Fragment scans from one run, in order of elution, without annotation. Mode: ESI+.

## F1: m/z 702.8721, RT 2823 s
| peak_mz | height |
| ----- | ----- |
| 158.9641 | 21 |
| 226.9512 | 100 |
| 227.9568 | 7 |
| 228.9550 | 4 |
| 294.9376 | 13 |
| 295.9408 | 4 |
| 362.9266 | 20 |
| 363.9272 | 5 |
| 430.9052 | 4 |

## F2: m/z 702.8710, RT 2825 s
| peak_mz | height |
| ----- | ----- |
| 158.9643 | 18 |
| 226.9516 | 100 |
| 227.9534 | 8 |
| 294.9387 | 25 |
| 362.9260 | 23 |
| 430.9105 | 8 |

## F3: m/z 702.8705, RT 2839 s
| peak_mz | height |
| ----- | ----- |
| 158.9655 | 14 |
| 226.9516 | 100 |
| 227.9552 | 5 |
| 294.9394 | 11 |
| 362.9275 | 14 |

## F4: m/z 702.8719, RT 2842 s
| peak_mz | height |
| ----- | ----- |
| 158.9651 | 22 |
| 226.9521 | 100 |
| 227.9545 | 5 |
| 228.9561 | 4 |
| 294.9380 | 17 |
| 295.9395 | 4 |
| 333.2039 | 4 |
| 362.9281 | 19 |
| 430.9124 | 10 |
| 431.9297 | 5 |

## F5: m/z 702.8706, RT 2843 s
| peak_mz | height |
| ----- | ----- |
| 158.9644 | 17 |
| 226.9515 | 100 |
| 228.9535 | 4 |
| 294.9391 | 18 |
| 295.9435 | 4 |
| 362.9252 | 19 |
| 430.9128 | 5 |

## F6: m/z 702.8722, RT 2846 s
| peak_mz | height |
| ----- | ----- |
| 90.9771 | 4 |
| 158.9646 | 22 |
| 226.9529 | 100 |
| 227.9545 | 8 |
| 294.9396 | 21 |
| 362.9267 | 17 |
| 430.9101 | 5 |

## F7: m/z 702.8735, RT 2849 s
| peak_mz | height |
| ----- | ----- |
| 158.9659 | 35 |
| 226.9534 | 100 |
| 227.9516 | 7 |
| 294.9424 | 37 |
| 362.9300 | 24 |
| 430.9174 | 8 |

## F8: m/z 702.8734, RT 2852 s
| peak_mz | height |
| ----- | ----- |
| 158.9648 | 30 |
| 226.9528 | 100 |
| 227.9553 | 4 |
| 294.9422 | 18 |
| 295.9370 | 4 |
| 362.9283 | 25 |
| 498.9055 | 4 |

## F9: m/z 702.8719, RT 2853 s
| peak_mz | height |
| ----- | ----- |
| 158.9631 | 23 |
| 226.9512 | 100 |
| 227.9551 | 5 |
| 294.9412 | 25 |
| 362.9268 | 23 |
| 430.9177 | 10 |
| 498.8965 | 4 |

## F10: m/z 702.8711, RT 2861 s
| peak_mz | height |
| ----- | ----- |
| 158.9639 | 11 |
| 226.9508 | 100 |
| 227.9531 | 9 |
| 294.9382 | 18 |
| 362.9279 | 16 |
| 363.9259 | 6 |
| 430.9144 | 8 |

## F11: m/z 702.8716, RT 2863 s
| peak_mz | height |
| ----- | ----- |
| 158.9629 | 16 |
| 226.9514 | 100 |
| 294.9365 | 19 |
| 362.9253 | 26 |
| 430.9057 | 6 |
| 498.8965 | 4 |

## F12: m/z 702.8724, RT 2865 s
| peak_mz | height |
| ----- | ----- |
| 158.9622 | 14 |
| 226.9500 | 100 |
| 227.9552 | 6 |
| 294.9377 | 14 |
| 362.9250 | 19 |
| 430.9174 | 6 |

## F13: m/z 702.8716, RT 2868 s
| peak_mz | height |
| ----- | ----- |
| 158.9622 | 15 |
| 226.9494 | 100 |
| 227.9528 | 9 |
| 294.9354 | 20 |
| 362.9220 | 10 |
| 363.9330 | 7 |
| 430.9112 | 11 |
| 570.3314 | 4 |

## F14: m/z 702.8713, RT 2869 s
| peak_mz | height |
| ----- | ----- |
| 158.9635 | 19 |
| 226.9513 | 100 |
| 227.9541 | 8 |
| 228.9573 | 5 |
| 294.9402 | 21 |
| 295.9485 | 4 |
| 362.9284 | 16 |
| 430.9094 | 15 |
| 566.8901 | 5 |

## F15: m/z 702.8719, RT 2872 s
| peak_mz | height |
| ----- | ----- |
| 158.9643 | 16 |
| 226.9532 | 100 |
| 227.9555 | 5 |
| 294.9425 | 23 |
| 362.9308 | 20 |
| 430.9217 | 7 |

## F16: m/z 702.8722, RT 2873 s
| peak_mz | height |
| ----- | ----- |
| 158.9648 | 11 |
| 226.9508 | 100 |
| 227.9588 | 7 |
| 294.9380 | 20 |
| 362.9275 | 11 |
| 430.9183 | 5 |

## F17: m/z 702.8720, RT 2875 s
| peak_mz | height |
| ----- | ----- |
| 135.0040 | 4 |
| 158.9646 | 18 |
| 226.9515 | 100 |
| 227.9595 | 6 |
| 294.9390 | 17 |
| 362.9275 | 19 |

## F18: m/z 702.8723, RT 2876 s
| peak_mz | height |
| ----- | ----- |
| 158.9647 | 28 |
| 226.9535 | 100 |
| 227.9560 | 7 |
| 228.9550 | 8 |
| 294.9422 | 19 |
| 362.9319 | 28 |
| 430.9180 | 6 |

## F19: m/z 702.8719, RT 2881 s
| peak_mz | height |
| ----- | ----- |
| 158.9653 | 23 |
| 226.9527 | 100 |
| 227.9535 | 7 |
| 294.9408 | 18 |
| 362.9270 | 22 |
| 363.9285 | 5 |
| 430.9173 | 8 |

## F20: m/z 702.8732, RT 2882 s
| peak_mz | height |
| ----- | ----- |
| 158.9637 | 17 |
| 226.9508 | 100 |
| 294.9373 | 16 |
| 362.9277 | 19 |
| 430.9146 | 13 |

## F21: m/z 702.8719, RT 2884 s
| peak_mz | height |
| ----- | ----- |
| 158.9637 | 29 |
| 226.9502 | 100 |
| 227.9553 | 9 |
| 294.9378 | 20 |
| 362.9236 | 14 |
| 430.9140 | 6 |

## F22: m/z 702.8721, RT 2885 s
| peak_mz | height |
| ----- | ----- |
| 158.9628 | 18 |
| 226.9507 | 100 |
| 227.9549 | 7 |
| 294.9389 | 12 |
| 362.9279 | 12 |
| 430.9141 | 5 |

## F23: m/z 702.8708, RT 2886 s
| peak_mz | height |
| ----- | ----- |
| 158.9646 | 17 |
| 226.9518 | 100 |
| 227.9568 | 8 |
| 228.9551 | 4 |
| 294.9421 | 19 |
| 362.9244 | 23 |
| 430.9169 | 13 |

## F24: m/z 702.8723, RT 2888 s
| peak_mz | height |
| ----- | ----- |
| 158.9642 | 29 |
| 226.9526 | 100 |
| 227.9552 | 7 |
| 228.9610 | 5 |
| 294.9407 | 15 |
| 362.9278 | 20 |
| 430.9174 | 5 |

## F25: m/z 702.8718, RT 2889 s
| peak_mz | height |
| ----- | ----- |
| 158.9669 | 14 |
| 226.9535 | 100 |
| 227.9582 | 9 |
| 228.9610 | 8 |
| 294.9418 | 33 |
| 362.9314 | 14 |
| 430.9190 | 5 |

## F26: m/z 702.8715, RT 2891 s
| peak_mz | height |
| ----- | ----- |
| 158.9637 | 21 |
| 226.9524 | 100 |
| 227.9613 | 7 |
| 228.9563 | 6 |
| 294.9428 | 17 |
| 362.9298 | 22 |
| 430.9155 | 15 |
| 431.9231 | 5 |

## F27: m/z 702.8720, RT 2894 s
| peak_mz | height |
| ----- | ----- |
| 158.9648 | 21 |
| 226.9513 | 100 |
| 227.9545 | 8 |
| 294.9375 | 16 |
| 362.9280 | 20 |
| 430.9156 | 7 |

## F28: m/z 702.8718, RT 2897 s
| peak_mz | height |
| ----- | ----- |
| 158.9648 | 29 |
| 226.9520 | 100 |
| 227.9543 | 12 |
| 294.9366 | 24 |
| 362.9252 | 27 |
| 363.9280 | 4 |
| 430.9097 | 8 |

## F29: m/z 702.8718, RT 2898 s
| peak_mz | height |
| ----- | ----- |
| 158.9651 | 20 |
| 226.9517 | 100 |
| 227.9573 | 6 |
| 294.9384 | 27 |
| 333.2015 | 5 |
| 362.9267 | 11 |
| 430.9183 | 8 |

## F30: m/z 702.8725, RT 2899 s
| peak_mz | height |
| ----- | ----- |
| 158.9633 | 21 |
| 226.9500 | 100 |
| 227.9531 | 8 |
| 228.9523 | 6 |
| 294.9375 | 24 |
| 333.1995 | 6 |
| 362.9242 | 23 |
| 430.9153 | 12 |

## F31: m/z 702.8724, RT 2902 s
| peak_mz | height |
| ----- | ----- |
| 158.9631 | 14 |
| 226.9512 | 100 |
| 227.9520 | 8 |
| 294.9385 | 23 |
| 295.9358 | 4 |
| 362.9241 | 17 |
| 430.9126 | 7 |

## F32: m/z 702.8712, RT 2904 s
| peak_mz | height |
| ----- | ----- |
| 158.9637 | 28 |
| 226.9511 | 100 |
| 227.9559 | 5 |
| 294.9379 | 25 |
| 362.9240 | 21 |
| 363.9345 | 5 |
| 430.9104 | 11 |
| 498.9131 | 4 |

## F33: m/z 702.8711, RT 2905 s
| peak_mz | height |
| ----- | ----- |
| 158.9648 | 36 |
| 226.9516 | 100 |
| 227.9552 | 6 |
| 294.9367 | 24 |
| 333.1961 | 5 |
| 362.9256 | 32 |
| 430.9158 | 15 |

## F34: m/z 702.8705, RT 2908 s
| peak_mz | height |
| ----- | ----- |
| 158.9637 | 19 |
| 226.9512 | 100 |
| 227.9563 | 6 |
| 294.9393 | 13 |
| 362.9250 | 12 |
| 430.9160 | 6 |

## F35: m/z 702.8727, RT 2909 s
| peak_mz | height |
| ----- | ----- |
| 158.9638 | 18 |
| 226.9513 | 100 |
| 294.9378 | 18 |
| 362.9245 | 24 |
| 363.9246 | 5 |
| 430.9157 | 12 |

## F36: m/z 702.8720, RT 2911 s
| peak_mz | height |
| ----- | ----- |
| 158.9656 | 26 |
| 226.9523 | 100 |
| 227.9524 | 7 |
| 294.9398 | 28 |
| 362.9276 | 13 |
| 430.9140 | 10 |

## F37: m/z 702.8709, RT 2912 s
| peak_mz | height |
| ----- | ----- |
| 158.9628 | 17 |
| 226.9519 | 100 |
| 227.9552 | 5 |
| 228.9561 | 4 |
| 294.9379 | 22 |
| 362.9287 | 13 |
| 430.9131 | 9 |

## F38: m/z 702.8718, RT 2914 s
| peak_mz | height |
| ----- | ----- |
| 158.9634 | 18 |
| 226.9494 | 100 |
| 294.9389 | 18 |
| 362.9271 | 21 |
| 363.9338 | 4 |

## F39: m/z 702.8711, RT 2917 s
| peak_mz | height |
| ----- | ----- |
| 158.9623 | 20 |
| 226.9501 | 100 |
| 227.9536 | 6 |
| 294.9343 | 18 |
| 362.9225 | 18 |
| 430.9122 | 7 |

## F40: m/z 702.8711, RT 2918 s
| peak_mz | height |
| ----- | ----- |
| 158.9626 | 18 |
| 226.9503 | 100 |
| 294.9368 | 31 |
| 362.9241 | 21 |
| 430.9074 | 13 |

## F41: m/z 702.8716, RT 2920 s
| peak_mz | height |
| ----- | ----- |
| 158.9623 | 14 |
| 226.9487 | 100 |
| 227.9527 | 6 |
| 294.9359 | 27 |
| 362.9233 | 17 |
| 430.9107 | 6 |

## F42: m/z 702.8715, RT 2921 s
| peak_mz | height |
| ----- | ----- |
| 158.9630 | 10 |
| 226.9491 | 100 |
| 227.9542 | 4 |
| 294.9359 | 18 |
| 362.9223 | 13 |
| 498.8924 | 6 |

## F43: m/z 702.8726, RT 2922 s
| peak_mz | height |
| ----- | ----- |
| 158.9619 | 13 |
| 226.9480 | 100 |
| 228.9542 | 6 |
| 294.9365 | 31 |
| 362.9211 | 25 |
| 363.9404 | 5 |
| 430.9097 | 5 |

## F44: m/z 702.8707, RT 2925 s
| peak_mz | height |
| ----- | ----- |
| 158.9645 | 24 |
| 226.9518 | 100 |
| 227.9536 | 7 |
| 294.9398 | 20 |
| 362.9260 | 21 |
| 430.9191 | 10 |

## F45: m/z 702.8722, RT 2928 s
| peak_mz | height |
| ----- | ----- |
| 158.9640 | 10 |
| 226.9519 | 100 |
| 294.9377 | 14 |
| 362.9267 | 21 |
| 430.9112 | 10 |

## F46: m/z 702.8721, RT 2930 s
| peak_mz | height |
| ----- | ----- |
| 158.9635 | 20 |
| 226.9524 | 100 |
| 227.9578 | 5 |
| 294.9437 | 27 |
| 362.9289 | 10 |
| 430.9178 | 8 |
| 498.8980 | 5 |

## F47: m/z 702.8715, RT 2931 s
| peak_mz | height |
| ----- | ----- |
| 158.9656 | 21 |
| 226.9526 | 100 |
| 227.9551 | 6 |
| 294.9435 | 12 |
| 295.9453 | 5 |
| 362.9268 | 23 |
| 430.9114 | 7 |

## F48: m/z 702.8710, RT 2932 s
| peak_mz | height |
| ----- | ----- |
| 158.9666 | 19 |
| 226.9529 | 100 |
| 227.9531 | 6 |
| 294.9403 | 16 |
| 362.9286 | 20 |
| 430.9242 | 6 |

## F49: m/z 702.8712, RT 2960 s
| peak_mz | height |
| ----- | ----- |
| 158.9642 | 32 |
| 226.9517 | 100 |
| 227.9584 | 6 |
| 294.9402 | 27 |
| 362.9270 | 34 |
| 430.9156 | 9 |
| 498.9007 | 6 |

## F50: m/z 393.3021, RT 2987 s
| peak_mz | height |
| ----- | ----- |
| 142.9373 | 75 |
| 149.0252 | 62 |
| 281.1793 | 71 |
| 327.2295 | 87 |
| 391.1976 | 79 |
| 391.2802 | 100 |

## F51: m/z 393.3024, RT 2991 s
| peak_mz | height |
| ----- | ----- |
| 141.0492 | 69 |
| 281.1699 | 100 |
| 355.1870 | 66 |
| 355.4306 | 66 |

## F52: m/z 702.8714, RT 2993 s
| peak_mz | height |
| ----- | ----- |
| 158.9646 | 15 |
| 226.9516 | 100 |
| 227.9562 | 5 |
| 228.9552 | 4 |
| 294.9406 | 17 |
| 362.9284 | 16 |
| 430.9141 | 12 |

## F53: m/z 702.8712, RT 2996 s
| peak_mz | height |
| ----- | ----- |
| 158.9628 | 17 |
| 226.9521 | 100 |
| 227.9551 | 4 |
| 294.9395 | 19 |
| 362.9265 | 13 |
| 430.9161 | 10 |

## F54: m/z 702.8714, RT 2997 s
| peak_mz | height |
| ----- | ----- |
| 158.9653 | 23 |
| 226.9522 | 100 |
| 227.9555 | 8 |
| 294.9397 | 17 |
| 362.9283 | 18 |
| 430.9166 | 9 |

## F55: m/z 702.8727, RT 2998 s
| peak_mz | height |
| ----- | ----- |
| 158.9641 | 26 |
| 226.9522 | 100 |
| 227.9558 | 8 |
| 294.9395 | 21 |
| 362.9261 | 18 |
| 430.9156 | 8 |

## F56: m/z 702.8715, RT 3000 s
| peak_mz | height |
| ----- | ----- |
| 158.9643 | 25 |
| 226.9520 | 100 |
| 227.9549 | 5 |
| 294.9402 | 22 |
| 362.9272 | 24 |
| 430.9131 | 9 |

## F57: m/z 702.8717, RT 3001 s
| peak_mz | height |
| ----- | ----- |
| 158.9647 | 14 |
| 226.9513 | 100 |
| 227.9566 | 5 |
| 294.9395 | 20 |
| 362.9265 | 21 |
| 430.9145 | 6 |

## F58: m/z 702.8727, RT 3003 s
| peak_mz | height |
| ----- | ----- |
| 158.9646 | 20 |
| 226.9512 | 100 |
| 294.9395 | 14 |
| 362.9287 | 19 |
| 430.9132 | 10 |
| 498.9006 | 4 |

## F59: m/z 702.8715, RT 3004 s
| peak_mz | height |
| ----- | ----- |
| 158.9645 | 26 |
| 226.9517 | 100 |
| 294.9395 | 19 |
| 362.9294 | 20 |
| 430.9136 | 10 |

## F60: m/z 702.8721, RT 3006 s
| peak_mz | height |
| ----- | ----- |
| 158.9634 | 16 |
| 226.9505 | 100 |
| 294.9377 | 16 |
| 362.9263 | 16 |
| 430.9094 | 10 |

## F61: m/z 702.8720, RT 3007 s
| peak_mz | height |
| ----- | ----- |
| 158.9627 | 16 |
| 226.9495 | 100 |
| 227.9503 | 6 |
| 294.9362 | 19 |
| 362.9219 | 19 |
| 430.9108 | 7 |

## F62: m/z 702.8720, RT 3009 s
| peak_mz | height |
| ----- | ----- |
| 158.9624 | 27 |
| 226.9503 | 100 |
| 294.9366 | 24 |
| 362.9249 | 22 |
| 430.9104 | 9 |

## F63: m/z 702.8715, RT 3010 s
| peak_mz | height |
| ----- | ----- |
| 158.9632 | 23 |
| 226.9508 | 100 |
| 227.9530 | 5 |
| 294.9383 | 19 |
| 362.9248 | 19 |
| 430.9141 | 8 |

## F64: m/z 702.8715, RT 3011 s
| peak_mz | height |
| ----- | ----- |
| 158.9639 | 19 |
| 226.9512 | 100 |
| 227.9528 | 5 |
| 294.9382 | 25 |
| 362.9250 | 17 |
| 430.9131 | 13 |

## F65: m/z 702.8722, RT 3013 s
| peak_mz | height |
| ----- | ----- |
| 158.9641 | 19 |
| 226.9512 | 100 |
| 227.9561 | 4 |
| 294.9403 | 15 |
| 362.9265 | 15 |
| 430.9143 | 10 |

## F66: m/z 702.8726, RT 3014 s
| peak_mz | height |
| ----- | ----- |
| 158.9645 | 19 |
| 226.9511 | 100 |
| 227.9530 | 6 |
| 294.9394 | 20 |
| 362.9262 | 17 |
| 430.9150 | 7 |

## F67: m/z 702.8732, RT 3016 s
| peak_mz | height |
| ----- | ----- |
| 158.9646 | 17 |
| 226.9519 | 100 |
| 227.9555 | 7 |
| 294.9411 | 19 |
| 362.9255 | 19 |
| 430.9131 | 8 |

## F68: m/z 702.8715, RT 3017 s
| peak_mz | height |
| ----- | ----- |
| 158.9645 | 14 |
| 226.9515 | 100 |
| 227.9569 | 4 |
| 294.9395 | 16 |
| 362.9280 | 16 |
| 430.9161 | 10 |

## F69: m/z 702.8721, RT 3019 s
| peak_mz | height |
| ----- | ----- |
| 158.9639 | 16 |
| 226.9525 | 100 |
| 227.9564 | 5 |
| 294.9400 | 24 |
| 362.9275 | 21 |
| 430.9148 | 7 |

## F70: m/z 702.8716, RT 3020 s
| peak_mz | height |
| ----- | ----- |
| 158.9649 | 28 |
| 226.9524 | 100 |
| 294.9411 | 15 |
| 362.9286 | 17 |
| 430.9163 | 7 |

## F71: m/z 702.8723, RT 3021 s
| peak_mz | height |
| ----- | ----- |
| 158.9649 | 22 |
| 226.9527 | 100 |
| 294.9402 | 19 |
| 362.9285 | 24 |
| 430.9185 | 7 |

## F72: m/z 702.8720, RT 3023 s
| peak_mz | height |
| ----- | ----- |
| 158.9650 | 20 |
| 226.9535 | 100 |
| 294.9412 | 11 |
| 362.9297 | 18 |
| 430.9144 | 6 |

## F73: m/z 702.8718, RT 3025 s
| peak_mz | height |
| ----- | ----- |
| 158.9654 | 22 |
| 226.9539 | 100 |
| 294.9432 | 19 |
| 362.9312 | 18 |
| 430.9202 | 10 |

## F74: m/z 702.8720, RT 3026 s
| peak_mz | height |
| ----- | ----- |
| 90.9768 | 5 |
| 158.9669 | 17 |
| 226.9539 | 100 |
| 227.9595 | 5 |
| 294.9424 | 17 |
| 362.9307 | 20 |
| 430.9178 | 6 |

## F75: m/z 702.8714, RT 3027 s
| peak_mz | height |
| ----- | ----- |
| 158.9642 | 12 |
| 226.9523 | 100 |
| 227.9551 | 5 |
| 294.9410 | 19 |
| 362.9262 | 19 |
| 430.9160 | 7 |

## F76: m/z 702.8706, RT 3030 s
| peak_mz | height |
| ----- | ----- |
| 158.9647 | 16 |
| 226.9530 | 100 |
| 227.9535 | 4 |
| 228.9570 | 4 |
| 294.9411 | 13 |
| 362.9296 | 30 |
| 430.9180 | 9 |

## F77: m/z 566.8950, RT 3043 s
| peak_mz | height |
| ----- | ----- |
| 109.0606 | 4 |
| 158.9630 | 54 |
| 209.0427 | 7 |
| 226.9524 | 100 |
| 227.9568 | 6 |
| 228.9603 | 10 |
| 284.2677 | 5 |
| 294.9412 | 11 |
| 362.9349 | 5 |
| 481.2341 | 5 |

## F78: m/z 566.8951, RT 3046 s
| peak_mz | height |
| ----- | ----- |
| 90.9749 | 17 |
| 146.0977 | 8 |
| 158.9642 | 100 |
| 193.0746 | 9 |
| 209.0529 | 11 |
| 226.9518 | 83 |
| 294.1510 | 8 |
| 294.9377 | 20 |
| 298.9062 | 9 |
| 327.3348 | 7 |

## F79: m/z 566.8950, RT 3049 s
| peak_mz | height |
| ----- | ----- |
| 147.1228 | 6 |
| 158.9638 | 64 |
| 226.9507 | 100 |
| 227.2020 | 6 |
| 283.2643 | 7 |
| 294.9327 | 10 |
| 299.1254 | 6 |
| 299.3214 | 6 |
| 377.1915 | 8 |
| 481.2635 | 7 |

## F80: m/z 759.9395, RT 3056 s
| peak_mz | height |
| ----- | ----- |
| 168.0648 | 36 |
| 204.0875 | 59 |
| 205.0898 | 20 |
| 214.0759 | 9 |
| 274.0922 | 100 |
| 292.1025 | 30 |
| 366.1403 | 77 |
| 520.5101 | 10 |
| 521.5179 | 9 |
| 657.2341 | 12 |

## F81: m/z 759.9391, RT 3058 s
| peak_mz | height |
| ----- | ----- |
| 126.0543 | 12 |
| 138.0543 | 13 |
| 168.0670 | 40 |
| 204.0877 | 79 |
| 274.0932 | 90 |
| 275.0979 | 23 |
| 292.1030 | 42 |
| 366.1406 | 100 |
| 520.5088 | 26 |
| 657.2326 | 14 |

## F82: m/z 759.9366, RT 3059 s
| peak_mz | height |
| ----- | ----- |
| 168.0653 | 20 |
| 204.0863 | 60 |
| 205.0932 | 15 |
| 256.0810 | 18 |
| 274.0921 | 100 |
| 275.0976 | 20 |
| 292.1041 | 40 |
| 366.1385 | 95 |
| 520.5095 | 23 |
| 521.5151 | 19 |

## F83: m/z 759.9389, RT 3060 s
| peak_mz | height |
| ----- | ----- |
| 168.0647 | 29 |
| 186.0767 | 23 |
| 204.0876 | 69 |
| 274.0929 | 85 |
| 292.1036 | 62 |
| 293.1010 | 13 |
| 366.1395 | 100 |
| 367.1442 | 15 |
| 520.5101 | 27 |
| 657.2375 | 17 |

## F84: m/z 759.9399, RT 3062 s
| peak_mz | height |
| ----- | ----- |
| 138.0562 | 18 |
| 168.0651 | 18 |
| 204.0866 | 87 |
| 256.0836 | 25 |
| 274.0934 | 100 |
| 275.0971 | 18 |
| 292.1031 | 49 |
| 366.1393 | 77 |
| 367.1433 | 15 |
| 520.5097 | 29 |

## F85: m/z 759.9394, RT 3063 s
| peak_mz | height |
| ----- | ----- |
| 138.0558 | 25 |
| 168.0670 | 47 |
| 186.0794 | 16 |
| 204.0865 | 56 |
| 274.0927 | 100 |
| 275.0896 | 17 |
| 292.1018 | 29 |
| 366.1389 | 82 |
| 520.5125 | 34 |
| 521.5162 | 22 |

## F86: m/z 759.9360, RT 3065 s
| peak_mz | height |
| ----- | ----- |
| 138.0542 | 19 |
| 168.0681 | 22 |
| 186.0779 | 16 |
| 204.0878 | 33 |
| 205.0886 | 16 |
| 256.0817 | 14 |
| 274.0923 | 100 |
| 292.1008 | 29 |
| 366.1402 | 89 |
| 520.5123 | 31 |

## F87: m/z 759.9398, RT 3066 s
| peak_mz | height |
| ----- | ----- |
| 138.0556 | 29 |
| 167.0363 | 19 |
| 168.0659 | 21 |
| 204.0879 | 72 |
| 274.0929 | 92 |
| 292.1027 | 74 |
| 293.1094 | 24 |
| 366.1408 | 100 |
| 520.5094 | 52 |
| 521.5179 | 26 |

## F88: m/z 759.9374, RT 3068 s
| peak_mz | height |
| ----- | ----- |
| 138.0553 | 32 |
| 168.0661 | 48 |
| 186.0758 | 22 |
| 204.0865 | 87 |
| 274.0930 | 81 |
| 275.1017 | 25 |
| 292.1046 | 55 |
| 366.1403 | 100 |
| 367.1394 | 24 |
| 520.5094 | 35 |

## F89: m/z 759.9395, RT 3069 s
| peak_mz | height |
| ----- | ----- |
| 138.0551 | 27 |
| 168.0647 | 42 |
| 204.0867 | 65 |
| 205.0929 | 17 |
| 274.0914 | 100 |
| 275.0958 | 27 |
| 292.1024 | 78 |
| 366.1417 | 95 |
| 520.5164 | 49 |
| 521.5224 | 18 |

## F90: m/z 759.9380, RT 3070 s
| peak_mz | height |
| ----- | ----- |
| 138.0546 | 22 |
| 168.0669 | 29 |
| 204.0871 | 64 |
| 274.0917 | 100 |
| 275.0946 | 24 |
| 292.1001 | 56 |
| 366.1390 | 84 |
| 520.5151 | 25 |
| 521.5124 | 35 |
| 657.2379 | 25 |

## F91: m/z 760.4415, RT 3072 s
| peak_mz | height |
| ----- | ----- |
| 126.0552 | 9 |
| 168.0643 | 34 |
| 186.0762 | 15 |
| 204.0859 | 56 |
| 274.0931 | 100 |
| 292.1006 | 56 |
| 339.3000 | 9 |
| 366.1382 | 51 |
| 520.5059 | 12 |
| 521.5080 | 10 |

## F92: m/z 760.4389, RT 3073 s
| peak_mz | height |
| ----- | ----- |
| 138.0568 | 20 |
| 168.0647 | 13 |
| 186.0720 | 13 |
| 204.0861 | 53 |
| 205.0899 | 15 |
| 264.2671 | 28 |
| 274.0924 | 96 |
| 292.1032 | 68 |
| 366.1395 | 100 |
| 520.5052 | 34 |

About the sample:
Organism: Pseudomonas aeruginosa
Acquired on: maXis
Preparation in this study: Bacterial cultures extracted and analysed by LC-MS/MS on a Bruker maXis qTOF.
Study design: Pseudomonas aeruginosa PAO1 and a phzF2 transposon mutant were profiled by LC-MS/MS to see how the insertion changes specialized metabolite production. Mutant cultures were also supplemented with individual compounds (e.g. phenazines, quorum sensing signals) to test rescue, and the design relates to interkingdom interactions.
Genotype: phzF2 transposon insertion mutant
Strain: PAO1 phzF2 transposon mutant
Treatment: phenazine-1-carboxylic acid
Study: Paeruginosa PAO1 - PhzF2 metabolomics
MassIVE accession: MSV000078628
